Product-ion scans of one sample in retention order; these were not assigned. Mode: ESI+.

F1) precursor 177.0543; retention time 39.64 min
strong (>30%): 73.0654 149.0231
medium (5-30%): 89.0601 135.1014 150.0264
weak (<5%): 59.0499 117.0911

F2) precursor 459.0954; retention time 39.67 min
strong (>30%): 299.0219 317.0322 415.1057
medium (5-30%): 108.0445 209.0439 281.0112 343.0115 357.0269 361.0218 375.0383

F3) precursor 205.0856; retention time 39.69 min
strong (>30%): 149.0231
medium (5-30%): 56.9655 57.0706 87.0445 100.9912 119.0015 145.0169 150.0264 163.0274 177.0787

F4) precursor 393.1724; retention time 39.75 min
strong (>30%): 173.0958 243.1738
medium (5-30%): 62.9906 105.0006 132.9952 149.0231 150.0264 151.0057 244.1772
weak (<5%): 267.1738

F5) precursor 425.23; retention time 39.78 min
strong (>30%): 107.0493 121.1011 145.1009 159.1166 183.1165 223.1476 225.1631 239.1790 251.1791 269.0439

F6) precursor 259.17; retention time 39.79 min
strong (>30%): 173.0482 191.0586 219.0535
medium (5-30%): 147.0325 154.9413 189.0906 199.1113 209.0692 241.1581 259.1688

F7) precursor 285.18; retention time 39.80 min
strong (>30%): 267.1737 285.1842
medium (5-30%): 199.1113 211.1113 213.1271 225.1269 229.1218 243.1375 257.1895 268.1771

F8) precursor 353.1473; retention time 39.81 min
strong (>30%): 219.0535
medium (5-30%): 173.0482 191.0587 213.1634 220.0569
weak (<5%): 237.0640 307.1418

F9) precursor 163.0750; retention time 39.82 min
strong (>30%): 105.0336 163.0749
medium (5-30%): 82.0142 89.0601 100.0246 106.0369

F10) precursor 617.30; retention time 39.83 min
strong (>30%): 167.0013 185.0119 193.0171 211.0273 269.1896 337.1464 355.1570 429.1744 447.1839 465.1942

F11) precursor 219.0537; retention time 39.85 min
strong (>30%): 147.0325 173.0481 191.0586
medium (5-30%): 103.0068 129.0221 154.9412 165.0431 175.0811 209.0690 219.0536

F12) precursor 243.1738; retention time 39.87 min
strong (>30%): 173.0958 203.0760 243.1738
medium (5-30%): 174.0992 175.0639 175.0812 187.1114 203.0590 221.0693 225.1268

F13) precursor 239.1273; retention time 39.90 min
strong (>30%): 59.0498 105.0337 163.0750
medium (5-30%): 106.0370 164.0784

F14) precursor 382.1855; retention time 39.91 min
strong (>30%): 189.0906 258.1608 301.1790
medium (5-30%): 190.0936 249.1115 259.1656 269.1892 302.1823 318.1813 341.0923

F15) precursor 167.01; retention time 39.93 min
strong (>30%): 84.9601
medium (5-30%): 93.0702 102.0221 102.9705 105.0387 110.0576 120.9808 125.9862 146.0860
weak (<5%): 111.0207

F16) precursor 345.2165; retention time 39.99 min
strong (>30%): 285.1841
medium (5-30%): 225.1269 226.2159 267.1736 286.1874
weak (<5%): 197.0957 199.1113 268.1774 326.1931

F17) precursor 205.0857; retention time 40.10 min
strong (>30%): 149.0231
medium (5-30%): 57.0706 87.0445 100.9912 119.0016 145.0169 150.0263 163.0274 177.0787 205.0854

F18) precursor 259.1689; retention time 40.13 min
strong (>30%): 173.0482 191.0587 219.0535
medium (5-30%): 147.0326 154.9413 172.9520 189.0907 209.0692 241.1582 259.1687

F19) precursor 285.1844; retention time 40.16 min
strong (>30%): 267.1738 285.1843
medium (5-30%): 199.1114 203.0588 211.1113 213.1271 225.1270 229.1219 268.1771
weak (<5%): 239.1427

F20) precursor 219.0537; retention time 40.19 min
strong (>30%): 147.0326 173.0483 191.0588
medium (5-30%): 103.0069 129.0222 154.9414 165.0432 172.9520 209.0693 219.0539

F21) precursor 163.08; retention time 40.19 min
strong (>30%): 82.0142 100.0246 105.0336
medium (5-30%): 57.0706 73.0290 89.0601 106.0370 118.0349 123.0402 145.0644

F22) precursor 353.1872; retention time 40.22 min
strong (>30%): 191.0587 219.0535 353.1866
medium (5-30%): 81.0703 95.0858 173.0482 220.0568 237.0640
weak (<5%): 247.0879 307.1422

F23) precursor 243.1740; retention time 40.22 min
strong (>30%): 173.0958 203.0588 203.0759 243.1738
medium (5-30%): 84.9601 174.0991 175.0638 175.0811 187.1114 221.0691

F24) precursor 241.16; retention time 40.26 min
strong (>30%): 171.0800 199.1113 241.1581
medium (5-30%): 59.0499 95.0857 164.0784 166.0046 171.1165 209.0439 223.1474

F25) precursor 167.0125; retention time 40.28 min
strong (>30%): 84.9601
medium (5-30%): 102.9705 105.0386 110.0576 120.9808 125.9861 146.0859
weak (<5%): 93.9844 102.0221 111.0207

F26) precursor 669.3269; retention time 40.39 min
strong (>30%): 243.1738
medium (5-30%): 173.0957 244.1772 335.1659

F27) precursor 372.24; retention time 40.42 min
strong (>30%): 81.0704 95.0859 101.0600 102.0552 109.1013 111.0442 129.0545 189.1634 207.1739 308.2213

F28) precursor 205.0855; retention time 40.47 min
strong (>30%): 149.0231
medium (5-30%): 57.0706 87.0445 100.9913 119.0016 145.0170 150.0264 163.0275 177.0788
weak (<5%): 176.0821

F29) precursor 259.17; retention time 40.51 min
strong (>30%): 173.0482 191.0587 217.1219 219.0535
medium (5-30%): 147.0325 154.9413 189.0907 199.1113 241.1582 259.1689

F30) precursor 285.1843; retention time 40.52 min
strong (>30%): 267.1736 285.1841
medium (5-30%): 199.1113 211.1112 213.1270 225.1268 239.1424 268.1770
weak (<5%): 157.0645 229.1218

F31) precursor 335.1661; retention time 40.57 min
strong (>30%): 243.1737
medium (5-30%): 173.0958 244.1770
weak (<5%): 335.1662

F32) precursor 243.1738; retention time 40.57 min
strong (>30%): 173.0958 243.1738
medium (5-30%): 174.0991 175.0812 187.1114 203.0590 203.0759
weak (<5%): 84.9601 175.0640 225.1268

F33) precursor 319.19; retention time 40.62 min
strong (>30%): 60.0451 282.2786
medium (5-30%): 95.0859 259.1689 264.2679 270.2786 283.2819 300.2891 301.2927
weak (<5%): 252.2680

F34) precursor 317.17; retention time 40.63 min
strong (>30%): 60.0451 282.2784 300.2889
medium (5-30%): 95.0858 187.0750 239.1425 252.2680 257.1530 264.2680 270.2785

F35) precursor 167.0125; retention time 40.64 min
strong (>30%): 84.9602
medium (5-30%): 102.9705 105.0387 110.0576 120.9809 125.9862 146.0860
weak (<5%): 102.0222 111.0207 143.9967

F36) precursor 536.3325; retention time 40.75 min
strong (>30%): 104.1073 184.0731
medium (5-30%): 86.0969 191.0588 219.0537
weak (<5%): 60.0815 149.0450 185.0764 299.0610

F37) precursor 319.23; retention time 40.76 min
strong (>30%): 60.0451 282.2785
medium (5-30%): 189.0907 241.1582 259.1689 264.2682 270.2785 283.2819 300.2890 301.2924

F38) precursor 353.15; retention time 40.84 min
strong (>30%): 219.0536
medium (5-30%): 173.0483 191.0588 220.0572 237.0642
weak (<5%): 147.0327 307.1425

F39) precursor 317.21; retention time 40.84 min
strong (>30%): 60.0451 282.2787 300.2892
medium (5-30%): 95.0859 252.2683 257.1532 264.2682 270.2787 299.1638
weak (<5%): 239.1427

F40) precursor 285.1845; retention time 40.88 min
strong (>30%): 267.1736 285.1841
medium (5-30%): 199.1113 211.1113 213.1270 225.1268 239.1424 268.1770
weak (<5%): 157.0645 229.1218

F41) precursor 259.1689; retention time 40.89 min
strong (>30%): 173.0482 191.0586 219.0535
medium (5-30%): 147.0325 154.9413 189.0907 209.0692 217.1220 241.1581 259.1688

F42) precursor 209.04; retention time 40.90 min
strong (>30%): 84.9601 125.9862
medium (5-30%): 102.9705 120.9808 143.9966
weak (<5%): 126.9894 145.0091 195.0285

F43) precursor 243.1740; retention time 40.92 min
strong (>30%): 173.0958 203.0760 243.1739
medium (5-30%): 84.9602 174.0991 175.0639 175.0811 187.1115 203.0590 221.0692

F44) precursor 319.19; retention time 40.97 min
strong (>30%): 60.0451 259.1688 282.2785
medium (5-30%): 189.0907 241.1581 265.1581 283.1687 283.2820 300.2890 301.1793

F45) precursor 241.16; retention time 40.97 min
strong (>30%): 171.0800 241.1581
medium (5-30%): 171.1165 172.0834 185.0957 197.0824 199.1113 227.1425
weak (<5%): 95.0859 131.0854

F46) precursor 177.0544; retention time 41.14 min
strong (>30%): 149.0232
medium (5-30%): 59.0499 73.0654 89.0602 135.1015 150.0264
weak (<5%): 117.0911 156.0712

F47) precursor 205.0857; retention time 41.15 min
strong (>30%): 149.0231
medium (5-30%): 56.9655 57.0706 100.9912 119.0016 145.0169 150.0264 163.0274 177.0787
weak (<5%): 176.0823

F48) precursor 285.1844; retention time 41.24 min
strong (>30%): 267.1737 285.1842
medium (5-30%): 197.0957 199.1113 211.1113 213.1270 225.1268 229.1218 257.1894 268.1771

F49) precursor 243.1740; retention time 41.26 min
strong (>30%): 173.0959 203.0761 243.1740
medium (5-30%): 84.9602 174.0993 175.0641 175.0813 203.0594 221.0694 225.1270

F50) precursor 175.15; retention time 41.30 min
strong (>30%): 105.0387 154.0747
medium (5-30%): 73.0654 89.0601 96.0335 118.0463 132.0618 135.1014 140.0591 173.0482

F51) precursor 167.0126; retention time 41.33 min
strong (>30%): 84.9602
medium (5-30%): 102.9706 105.0387 110.0577 125.9863 146.0861
weak (<5%): 102.0222 120.9809 121.1012 149.0232

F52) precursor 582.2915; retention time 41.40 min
strong (>30%): 136.0755 209.0441
medium (5-30%): 72.0814 86.0969 183.1126 193.0493 210.0473 265.1541 282.1808 346.1748

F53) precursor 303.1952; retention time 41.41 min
strong (>30%): 243.1739
medium (5-30%): 69.0705 111.1170 215.1063 233.1168 244.1772 267.1738 285.1843 286.1879 303.1949

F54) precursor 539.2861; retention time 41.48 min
strong (>30%): 72.0813 136.0754 235.1435 249.1591 299.1382
medium (5-30%): 86.0968 185.1645 263.1384 277.1539 327.1328

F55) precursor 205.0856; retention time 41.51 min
strong (>30%): 149.0231
medium (5-30%): 57.0706 87.0445 100.9912 119.0015 145.0169 150.0264 163.0274 177.0787
weak (<5%): 56.9655

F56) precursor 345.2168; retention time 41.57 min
strong (>30%): 60.0451 103.0505 243.1740
medium (5-30%): 173.0959 214.0941 244.1774 266.1617 267.1753 284.1722 285.1849

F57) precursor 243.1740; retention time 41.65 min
strong (>30%): 173.0958 175.0638 203.0588 203.0759 243.1739
medium (5-30%): 84.9601 174.0991 175.0810 187.1114 221.0692

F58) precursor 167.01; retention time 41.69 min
strong (>30%): 84.9601
medium (5-30%): 102.9705 105.0386 110.0576 120.9808 125.9861 146.0860
weak (<5%): 102.0222 111.0207 149.0230

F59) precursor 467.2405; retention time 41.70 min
strong (>30%): 279.1714 297.1819
medium (5-30%): 95.0858 191.0587 298.1859 301.2156 308.2066 326.2159 350.1633 405.2397

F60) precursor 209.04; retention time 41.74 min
strong (>30%): 84.9601 125.9861 209.0439
medium (5-30%): 102.9704 120.9807 143.9965
weak (<5%): 81.0703 95.0858 126.9894 145.0090

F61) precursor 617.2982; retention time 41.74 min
strong (>30%): 363.1617 381.1722 447.1828 465.1940
medium (5-30%): 158.9959 269.1888 345.1509 364.1628 429.1733 483.2068

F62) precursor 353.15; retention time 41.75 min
strong (>30%): 191.0587 219.0535
medium (5-30%): 173.0482 220.0569 229.1946 237.0640
weak (<5%): 128.0817 301.2156 307.1423 335.2205

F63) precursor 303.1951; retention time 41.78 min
strong (>30%): 229.1218 243.1374 285.1841
medium (5-30%): 140.9856 158.9961 187.0749 243.1737 247.1323 286.1875 303.1948

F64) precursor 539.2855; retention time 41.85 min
strong (>30%): 136.0754 235.1434 249.1591 299.1382
medium (5-30%): 72.0813 86.0968 185.1644 213.1593 263.1380 277.1539

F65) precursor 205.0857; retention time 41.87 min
strong (>30%): 149.0231
medium (5-30%): 57.0706 87.0444 100.9913 119.0016 145.0170 150.0264 163.0275 177.0787
weak (<5%): 56.9655

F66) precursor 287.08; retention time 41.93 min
strong (>30%): 269.1531
medium (5-30%): 69.0705 111.1170 269.0441 270.1564 287.0806
weak (<5%): 227.1426

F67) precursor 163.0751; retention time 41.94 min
strong (>30%): 82.0143 89.0601 100.0246 105.0337 163.0750
medium (5-30%): 57.0706 73.0290 107.0705 118.0350 123.0403

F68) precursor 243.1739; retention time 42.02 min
strong (>30%): 173.0957 203.0590 203.0759 243.1738
medium (5-30%): 84.9601 175.0639 175.0811 221.0692 225.1632 231.0808

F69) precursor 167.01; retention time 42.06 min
strong (>30%): 84.9601
medium (5-30%): 102.9705 105.0386 120.9808 125.9862 146.0860
weak (<5%): 102.0221 110.0576 111.0207 149.0231

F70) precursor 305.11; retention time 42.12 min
strong (>30%): 215.1063 216.1096 286.1876
medium (5-30%): 191.0587 217.1124 230.1252 245.1895 287.0808 288.0842
weak (<5%): 287.1883

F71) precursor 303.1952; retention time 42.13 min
strong (>30%): 215.1060
medium (5-30%): 216.1093 229.1216 285.1840
weak (<5%): 173.0593 243.1373 286.1874

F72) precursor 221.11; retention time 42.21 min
strong (>30%): 81.0703 87.0444 88.0760 95.0857 109.1012 119.0855 154.0747 161.1320 203.0766 203.1788

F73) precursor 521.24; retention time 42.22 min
strong (>30%): 219.0535
medium (5-30%): 173.0482 191.0586 237.0639 387.1469
weak (<5%): 184.0729 220.0569 236.0437 369.1364 405.1571

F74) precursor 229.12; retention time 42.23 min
strong (>30%): 229.1217
medium (5-30%): 69.0704 81.0703 95.0858 108.0445 109.1012 115.0754 131.0187 187.0819 214.0982

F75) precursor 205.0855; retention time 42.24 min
strong (>30%): 149.0231
medium (5-30%): 56.9655 57.0706 100.9912 119.0015 145.0169 150.0264 163.0274 163.0749 177.0788

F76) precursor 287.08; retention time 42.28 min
strong (>30%): 215.1063 216.1096 287.0807
medium (5-30%): 174.0627 217.1123 226.1302 230.1252 259.0861 268.1771 269.1529

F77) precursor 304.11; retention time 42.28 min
strong (>30%): 215.1061
medium (5-30%): 216.1094 229.1217 285.1841 286.1874
weak (<5%): 173.0594 243.1374

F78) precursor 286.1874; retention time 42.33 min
strong (>30%): 215.1062 216.1094
medium (5-30%): 173.0594 197.0956 199.1113 225.1268 229.1217 267.1736 268.1770 286.1875

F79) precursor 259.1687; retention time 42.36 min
strong (>30%): 173.0481 191.0586 219.0534
medium (5-30%): 147.0325 189.0906 201.1269 209.0691 215.1062 241.1581 259.1686

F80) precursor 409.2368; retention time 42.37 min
strong (>30%): 81.0704 91.0546 117.0699 171.1164 183.1166 197.1322 209.1320 223.1477 225.1633 285.1845

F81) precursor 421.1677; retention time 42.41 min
strong (>30%): 215.1427 243.1739 267.1738 269.1894
medium (5-30%): 173.0958 197.0958 244.1772 268.1805 270.1929 285.1842

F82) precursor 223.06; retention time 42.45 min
strong (>30%): 149.0231
medium (5-30%): 150.0264 177.0543 180.0798
weak (<5%): 56.9655 141.9585 171.0745 209.0113 223.0632

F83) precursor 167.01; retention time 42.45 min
strong (>30%): 84.9602
medium (5-30%): 102.0222 102.9705 110.0577 111.0207 120.9809 125.9862 146.0860
weak (<5%): 93.9845 105.0387

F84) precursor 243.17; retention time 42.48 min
strong (>30%): 173.0958 175.0639 180.0797 203.0587 203.0758 243.1739
medium (5-30%): 84.9601 171.0742 175.0811 189.0849

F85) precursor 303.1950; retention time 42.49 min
strong (>30%): 215.1062
medium (5-30%): 216.1095 229.1219 285.1843 286.1877
weak (<5%): 173.0595 243.1376 267.1738

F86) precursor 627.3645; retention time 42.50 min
strong (>30%): 325.1766
medium (5-30%): 307.1663 326.1801
weak (<5%): 285.1845 308.1699

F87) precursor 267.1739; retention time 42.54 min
strong (>30%): 197.0957 267.1736
medium (5-30%): 198.0990 211.1112 215.1426 225.1268

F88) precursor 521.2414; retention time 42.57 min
strong (>30%): 191.0587 219.0535
medium (5-30%): 173.0482 237.0640
weak (<5%): 184.0730 220.0568

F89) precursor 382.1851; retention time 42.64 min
strong (>30%): 189.0906 258.1608 301.1789
medium (5-30%): 241.1581 256.1452 259.1667 302.1825 318.1815 341.0925 341.2074

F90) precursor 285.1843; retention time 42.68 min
strong (>30%): 197.0957 267.1736 285.1841
medium (5-30%): 199.1112 211.1112 213.1269 215.1062 225.1268 254.1658 268.1771

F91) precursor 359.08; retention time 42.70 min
strong (>30%): 327.0488
medium (5-30%): 268.1689 309.0385 328.0522 341.0644
weak (<5%): 81.0704 95.0859 237.1633 269.1894 299.1997

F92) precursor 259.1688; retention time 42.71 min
strong (>30%): 173.0483 191.0588 219.0537
medium (5-30%): 147.0326 154.9414 172.9521 189.0908 209.0694 241.1583 259.1689

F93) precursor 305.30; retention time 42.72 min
strong (>30%): 91.0546 212.2368 305.3025
medium (5-30%): 58.0658 92.0579 154.0747 213.2402 215.1061 216.1096 245.1895

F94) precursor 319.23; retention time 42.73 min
strong (>30%): 154.0747 189.0907 259.2051 319.2259
medium (5-30%): 241.1582 255.1739 259.1688 260.2085 271.2050 301.2155

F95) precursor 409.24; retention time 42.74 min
strong (>30%): 81.0704 91.0546 171.1166 183.1165 195.1166 209.1322 221.1320 223.1476 225.1633 267.1739

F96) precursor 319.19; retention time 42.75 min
strong (>30%): 154.0748 189.0907 259.2051
medium (5-30%): 241.1582 255.1739 259.1689 260.2085 271.2050 283.2050 301.2156

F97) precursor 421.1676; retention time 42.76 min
strong (>30%): 243.1739 267.1738
medium (5-30%): 119.0491 173.0958 197.0957 215.1427 242.1661 244.1773 268.1804 269.1893

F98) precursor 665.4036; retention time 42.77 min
strong (>30%): 315.1949
medium (5-30%): 181.1009 251.1790 269.1895 287.2000 316.1982
weak (<5%): 147.0802 225.1635 241.1947 253.1947

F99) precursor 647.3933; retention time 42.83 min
strong (>30%): 315.1947
medium (5-30%): 181.1008 183.1166 199.1115 225.1634 251.1790 269.1894 270.1927 287.1999 316.1984

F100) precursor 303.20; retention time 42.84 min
strong (>30%): 91.0546 212.2368 215.1062 285.1841
medium (5-30%): 58.0658 173.0594 216.1095 229.1218 267.1736 286.1875

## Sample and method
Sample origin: Aspergillus wentii
MS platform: Q Exactive
Project: FAC-MS A terreus
Repository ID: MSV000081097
